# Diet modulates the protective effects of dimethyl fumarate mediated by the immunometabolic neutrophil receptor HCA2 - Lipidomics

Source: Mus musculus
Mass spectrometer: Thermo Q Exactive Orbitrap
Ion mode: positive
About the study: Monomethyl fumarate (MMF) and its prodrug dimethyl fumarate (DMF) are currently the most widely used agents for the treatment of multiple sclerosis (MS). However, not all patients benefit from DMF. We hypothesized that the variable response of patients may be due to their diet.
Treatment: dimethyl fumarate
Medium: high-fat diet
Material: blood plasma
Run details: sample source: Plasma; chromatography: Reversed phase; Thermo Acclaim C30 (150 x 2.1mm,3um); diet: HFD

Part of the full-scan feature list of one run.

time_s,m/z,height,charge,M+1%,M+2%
1252,981.793,1.7e6,-,-,-
1255,836.770,1.0e7,1,61,-
1255,688.602,7.0e6,1,52,-
1255,909.792,6.1e6,-,-,-
1255,653.550,6.0e6,-,-,-
1255,1840.547,3.4e6,1,122,-
1255,563.502,2.5e6,-,-,-
1255,869.750,1.4e6,-,-,-
1258,983.802,9.3e6,1,70,27
1258,381.351,8.3e6,1,31,-
1258,707.573,6.0e6,-,-,-
1258,810.755,5.3e6,1,61,-
1258,896.769,3.3e6,-,-,-
1258,589.518,3.0e6,-,-,-
1258,920.775,2.9e6,-,-,-
1258,919.771,2.9e6,-,-,-
1258,591.534,2.3e6,-,-,-
1258,367.335,2.0e6,1,31,-
1258,911.800,1.3e6,-,-,-
1258,967.849,1.3e6,-,-,-
1261,1004.860,6.1e6,1,66,29
1261,1065.933,4.2e6,1,80,-
1261,715.687,2.8e6,-,-,-
1261,1030.875,2.0e6,1,61,-
1261,565.519,1.2e6,-,-,-
1263,1604.356,8.2e6,1,124,-
1263,917.829,5.6e6,1,87,-
1263,1552.323,4.6e6,1,100,-
1263,860.777,4.5e6,-,-,-
1263,943.837,2.4e6,-,-,-
1263,1817.550,2.2e6,1,100,-
1263,632.633,1.7e6,-,-,-
1263,1631.374,1.2e6,-,-,-
1266,629.550,9.2e6,1,43,-
1266,1787.598,8.0e6,-,-,-
1266,897.732,5.4e6,-,-,-
1266,885.792,4.4e6,-,-,-
1266,949.746,3.8e6,-,-,-
1266,975.761,2.8e6,-,-,-
1266,633.637,1.2e6,-,-,-
